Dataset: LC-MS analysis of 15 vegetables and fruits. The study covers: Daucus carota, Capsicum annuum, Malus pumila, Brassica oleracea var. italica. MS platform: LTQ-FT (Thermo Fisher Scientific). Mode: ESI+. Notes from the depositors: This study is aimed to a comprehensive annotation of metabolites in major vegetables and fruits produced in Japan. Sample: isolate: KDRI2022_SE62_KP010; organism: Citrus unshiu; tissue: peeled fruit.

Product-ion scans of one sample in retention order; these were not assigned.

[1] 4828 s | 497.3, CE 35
147.0 6
157.0 8
185.0 8
243.3 14
261.1 16
267.2 6
303.3 10
315.3 7
317.3 6
323.1 9
333.4 7
334.6 8
335.4 100
345.2 10
351.3 14
369.3 32
377.4 7
387.2 9
405.4 14
443.4 44
461.4 27
479.2 56

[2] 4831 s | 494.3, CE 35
184.1 37
476.4 100

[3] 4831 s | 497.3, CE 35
159.0 7
173.1 12
241.1 7
243.3 15
261.3 24
301.3 6
303.4 15
315.4 10
317.5 6
327.4 10
333.2 9
335.3 100
341.4 7
345.3 7
351.3 18
369.4 18
387.3 8
425.4 8
443.5 34
461.2 25
478.5 9
479.4 45

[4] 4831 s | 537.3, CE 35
185.1 7
203.0 100
203.9 7
237.2 9
259.1 73
296.6 7
337.1 7
351.2 11
363.0 8
375.4 61
433.2 10
463.3 14
465.6 11
466.6 14
477.5 18
479.2 14
481.5 7
491.0 16
501.3 11
505.5 7
518.4 6
519.3 38

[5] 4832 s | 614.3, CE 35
187.9 17
191.2 17
213.0 13
281.2 25
295.0 14
309.3 18
339.3 16
383.4 22
411.4 12
431.3 15
469.4 17
486.2 25
554.8 16
555.4 28
568.3 34
572.3 41
573.4 14
579.6 13
595.6 25
596.6 100
597.3 25
599.1 20

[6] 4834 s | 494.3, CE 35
184.0 37
476.3 100

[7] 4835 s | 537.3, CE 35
185.1 22
203.0 37
204.2 17
222.9 8
225.2 10
259.1 72
287.2 12
293.1 8
349.3 7
375.2 100
377.4 8
398.3 9
405.2 7
407.7 11
423.3 10
477.3 40
479.1 31
481.4 8
488.3 8
508.3 9
519.4 61
527.8 18

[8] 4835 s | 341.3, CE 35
307.3 7
325.2 100

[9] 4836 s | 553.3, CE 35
195.1 26
266.2 17
285.5 27
291.2 19
317.2 18
321.2 23
325.2 26
330.6 18
337.4 19
387.1 22
390.8 24
405.2 20
407.1 18
419.5 18
451.4 19
467.3 24
493.6 61
495.4 17
501.2 20
507.6 20
534.5 100
535.3 51

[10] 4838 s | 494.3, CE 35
184.1 38
374.6 4
476.4 100

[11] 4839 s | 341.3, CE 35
307.3 5
325.2 100

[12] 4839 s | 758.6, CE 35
280.8 27
346.1 25
376.8 47
412.5 29
439.2 69
461.3 24
477.3 22
485.5 37
496.5 40
502.9 29
535.2 21
587.9 37
593.7 91
603.4 26
609.6 21
612.2 30
638.4 20
672.7 29
697.2 20
723.2 24
740.2 100
741.2 20

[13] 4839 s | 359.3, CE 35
135.1 3
196.9 4
247.3 3
251.2 14
261.3 3
265.4 8
270.3 4
285.3 4
289.0 3
303.4 3
313.1 6
314.5 3
315.3 4
317.2 3
323.4 6
329.6 3
331.3 4
340.6 35
341.4 100
344.2 3
347.0 3
359.3 3

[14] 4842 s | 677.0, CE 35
329.2 2
347.2 3
421.2 5
515.4 100
658.4 3
663.1 4

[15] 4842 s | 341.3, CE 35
247.3 2
307.2 8
324.5 11
325.2 100

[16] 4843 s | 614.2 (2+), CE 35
251.0 17
326.7 14
365.2 16
394.1 13
410.0 22
415.1 28
415.8 14
434.3 20
441.0 13
465.0 15
515.6 24
525.8 27
555.3 44
569.0 21
572.4 100
578.2 39
585.2 23
586.2 21
595.5 67
596.2 44
597.2 47
862.8 14

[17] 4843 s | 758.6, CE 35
245.1 27
265.3 28
273.1 41
281.3 94
309.4 27
358.7 31
413.3 35
415.0 28
421.4 35
425.3 59
429.0 28
467.2 42
478.3 66
568.1 41
578.4 53
620.4 34
657.0 27
660.5 34
667.9 47
680.3 29
729.9 33
740.3 100

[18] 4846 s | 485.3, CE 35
210.8 10
239.4 10
255.2 12
265.4 13
289.4 10
302.1 11
305.3 11
319.3 11
353.3 23
365.0 22
389.0 15
392.2 12
411.4 21
427.2 13
427.9 11
441.5 11
448.4 11
449.4 10
451.3 12
459.6 16
467.5 100
471.3 13

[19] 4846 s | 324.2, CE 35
212.1 3
268.1 100

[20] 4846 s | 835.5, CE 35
308.3 48
313.3 48
393.4 42
431.1 41
437.4 56
505.3 55
513.4 37
524.1 93
562.9 41
566.8 40
584.9 60
613.2 42
634.9 47
641.6 100
649.7 82
658.8 41
721.1 60
739.1 43
749.7 37
777.6 41
816.9 48
817.5 42

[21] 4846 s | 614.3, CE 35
195.1 11
235.7 17
280.5 14
308.4 14
311.2 29
319.5 20
356.2 12
364.3 15
369.8 33
429.7 14
481.3 29
483.0 11
555.4 32
563.5 19
565.5 15
570.6 27
572.2 61
573.2 20
577.2 21
582.7 10
595.8 100
596.7 36

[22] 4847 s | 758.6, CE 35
251.6 42
311.2 34
381.2 37
397.9 33
434.3 40
462.3 40
476.0 40
502.9 32
507.1 34
511.7 54
564.5 40
578.2 62
614.1 55
628.2 75
646.4 29
687.0 85
711.8 36
722.4 77
723.4 45
739.7 43
740.5 71
751.0 100

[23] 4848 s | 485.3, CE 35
207.2 18
252.9 19
255.2 53
295.3 19
309.5 33
324.9 27
341.3 34
367.4 18
369.3 24
391.1 18
395.3 22
397.2 20
409.1 23
411.1 37
425.3 57
427.2 43
441.2 58
450.7 23
453.1 22
455.3 24
466.5 31
467.3 100

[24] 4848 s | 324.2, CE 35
212.0 3
268.1 100

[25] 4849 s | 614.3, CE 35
278.4 15
305.7 21
307.5 18
311.2 18
357.1 26
384.7 29
403.6 23
405.5 16
415.5 13
422.4 29
440.6 15
482.5 16
498.2 13
509.6 13
524.2 21
552.4 19
555.2 100
572.3 42
573.4 29
578.9 26
596.0 94
597.5 18

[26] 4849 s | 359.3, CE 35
135.1 3
191.3 3
209.0 4
229.2 4
233.3 3
245.3 3
247.2 4
251.3 19
265.3 12
269.2 7
271.0 6
285.2 10
287.0 5
299.1 4
314.3 4
315.4 4
317.7 3
323.5 8
338.4 3
340.7 46
341.4 100
342.4 4

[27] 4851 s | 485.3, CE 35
184.2 10
195.1 13
217.1 16
253.2 13
293.2 10
297.3 13
326.2 17
328.4 13
329.4 22
337.4 15
353.2 39
359.6 11
395.3 12
407.7 13
426.4 11
427.2 16
435.3 15
439.6 15
442.1 20
443.8 12
467.2 100
468.1 16

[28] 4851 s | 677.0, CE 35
347.3 4
427.6 2
515.4 100
591.3 2
637.9 3
658.9 3
659.7 4

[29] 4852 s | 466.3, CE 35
280.9 2
282.2 2
288.2 2
325.4 96
346.3 11
363.5 2
371.5 2
405.3 13
406.3 2
407.0 3
424.8 2
430.8 3
431.5 3
447.7 13
448.3 100
449.4 4
466.1 6

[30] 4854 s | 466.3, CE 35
238.1 3
325.3 69
371.5 4
405.4 6
424.6 3
430.1 2
448.2 100
449.1 4

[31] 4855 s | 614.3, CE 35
311.3 21
374.7 26
376.4 18
407.7 28
439.9 18
450.3 23
466.6 23
484.4 46
522.2 17
540.9 18
555.0 17
556.5 21
564.6 20
568.3 30
572.4 65
573.5 19
579.6 23
582.3 17
587.3 26
595.5 35
596.4 100
604.8 18

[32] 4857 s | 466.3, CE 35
251.2 3
294.2 5
306.2 2
325.3 73
328.0 2
346.4 6
405.4 7
406.3 2
407.5 3
408.2 3
438.1 3
448.3 100

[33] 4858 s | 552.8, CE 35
303.4 14
304.4 15
313.5 14
323.5 12
337.2 24
350.4 11
385.5 10
393.4 16
400.8 19
432.2 16
449.5 12
465.4 25
478.4 11
479.2 28
492.2 10
507.1 17
517.0 31
521.2 41
534.4 100
535.3 50
536.6 10
543.2 24

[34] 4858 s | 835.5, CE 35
413.6 34
473.1 41
524.6 34
575.4 52
580.8 68
599.0 39
605.1 89
608.2 100
635.4 33
643.8 37
707.1 35
729.9 49
737.4 49
747.3 46
761.5 43
780.9 43
799.7 32
803.2 38
816.8 93
817.5 77
826.9 71
835.9 44

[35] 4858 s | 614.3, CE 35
253.1 26
273.1 18
278.8 25
352.1 20
360.1 17
397.2 26
455.1 24
524.4 23
534.1 26
540.5 19
553.3 19
556.6 23
558.4 22
567.4 19
569.6 24
572.3 100
573.4 37
576.1 18
582.0 27
595.7 37
596.6 46
597.4 53

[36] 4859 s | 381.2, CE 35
195.2 2
243.2 2
265.1 2
305.5 2
307.3 3
308.5 3
317.1 2
321.3 6
323.2 3
335.4 3
337.4 4
363.2 100
364.3 4

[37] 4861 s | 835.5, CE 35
279.1 29
349.4 45
351.1 50
379.3 20
421.5 100
449.4 28
467.3 23
473.5 21
529.5 38
575.5 43
605.6 42
620.2 25
635.5 42
647.2 21
705.2 45
729.6 41
737.8 48
799.8 33
801.3 20
803.8 27
812.3 57
817.5 40

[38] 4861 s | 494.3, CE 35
184.0 30
374.5 5
476.3 100

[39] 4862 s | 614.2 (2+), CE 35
339.7 54
366.4 63
376.5 68
397.1 40
399.2 39
410.4 40
490.4 39
500.4 41
525.6 94
527.4 39
553.2 40
554.8 68
555.5 44
567.2 42
570.2 37
571.4 48
572.3 38
573.2 100
595.5 96
596.3 83
597.3 67
955.5 48

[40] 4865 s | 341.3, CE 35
307.3 7
325.2 100

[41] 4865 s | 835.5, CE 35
283.6 53
317.1 63
327.9 59
331.0 43
353.3 98
383.0 59
409.4 87
483.3 68
504.5 42
505.6 58
569.3 42
575.7 44
585.2 63
620.4 39
625.4 31
643.0 30
647.2 100
661.6 81
686.9 41
705.5 39
775.4 40
777.7 66

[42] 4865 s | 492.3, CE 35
184.0 33
353.5 3
374.5 11
375.3 2
436.2 3
475.4 4
476.4 100

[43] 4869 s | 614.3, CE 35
250.3 12
307.5 19
319.9 17
338.6 21
365.2 14
425.2 11
495.6 16
515.9 20
527.1 12
546.8 14
552.9 18
555.5 79
565.2 11
572.3 63
573.2 25
578.6 12
579.5 12
580.4 14
586.2 23
587.2 23
596.3 100
597.3 18

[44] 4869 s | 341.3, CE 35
307.2 7
324.4 8
325.2 100

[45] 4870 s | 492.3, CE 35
351.3 100
473.5 17
474.5 11

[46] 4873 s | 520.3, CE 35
184.0 100
502.4 65

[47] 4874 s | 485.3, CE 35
183.0 17
277.2 21
311.2 22
316.6 17
325.0 53
337.4 23
345.8 30
353.4 35
355.3 21
360.6 25
397.4 20
411.1 86
413.3 16
425.3 20
432.1 53
442.2 25
443.8 20
460.1 18
466.8 85
467.5 60
484.9 24
485.5 100

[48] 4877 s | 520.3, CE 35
184.0 100
502.4 62

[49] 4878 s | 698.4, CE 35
224.1 28
290.9 23
346.5 29
357.1 100
361.8 22
365.1 23
456.5 23
493.3 22
509.4 48
539.3 32
555.3 31
571.3 21
576.4 28
578.6 22
591.9 22
596.3 32
600.4 78
661.5 41
662.7 77
670.5 65
679.6 73
680.7 48

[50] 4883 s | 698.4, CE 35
235.0 13
278.3 14
295.2 16
381.9 17
465.5 30
478.5 25
482.9 30
486.7 16
501.3 24
514.4 14
533.5 13
539.8 13
557.5 24
609.6 26
610.4 18
625.4 49
638.9 23
662.6 14
674.9 20
679.5 39
680.5 100
681.3 41

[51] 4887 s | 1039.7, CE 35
502.4 47
520.4 100
703.3 15

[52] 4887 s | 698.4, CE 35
335.3 18
339.1 33
407.3 28
409.1 34
473.3 40
491.7 22
494.3 24
503.5 23
505.5 19
528.2 70
539.4 32
581.6 37
610.4 30
611.3 35
619.8 18
621.1 28
636.3 36
663.1 34
679.5 100
680.4 56
681.2 37
689.3 62

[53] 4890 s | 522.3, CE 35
184.0 100
185.0 43
186.0 24
502.7 3
503.7 22
504.5 80

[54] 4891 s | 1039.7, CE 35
502.5 44
520.3 100
534.4 5
644.3 3
703.3 13

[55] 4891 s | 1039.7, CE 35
502.3 45
503.4 13
520.3 100
521.4 35
534.4 6
703.2 10
704.0 6

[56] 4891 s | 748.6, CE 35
279.4 12
281.0 33
402.3 30
412.3 43
432.0 32
433.7 21
525.8 30
541.1 67
574.9 18
590.4 16
604.2 29
616.5 79
618.5 39
627.3 17
628.8 26
629.6 17
677.6 13
684.8 21
690.6 14
696.1 26
730.2 100
731.4 87

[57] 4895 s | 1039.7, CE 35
502.5 39
520.4 100
534.4 5
703.4 9
980.7 3

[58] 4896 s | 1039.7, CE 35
502.4 43
503.5 14
520.3 100
521.2 30
534.6 7
535.4 3
703.3 11
704.3 7
980.3 2

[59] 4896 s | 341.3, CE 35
247.3 2
307.3 7
325.3 100

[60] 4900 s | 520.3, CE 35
184.1 100
502.4 61

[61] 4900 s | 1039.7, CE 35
502.5 39
503.5 15
520.3 100
521.4 39
534.4 9
703.3 9
704.2 4
904.3 2
980.4 2
981.5 3

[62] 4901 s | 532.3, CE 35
184.0 20
231.1 24
324.1 14
347.2 18
353.4 32
366.5 14
377.6 43
384.7 14
404.6 17
409.3 19
444.4 20
455.5 17
457.5 44
462.5 21
486.3 19
488.6 14
494.7 20
497.0 27
509.4 45
514.6 100
515.3 26
523.2 22

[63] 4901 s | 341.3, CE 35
247.1 2
307.1 8
325.2 100
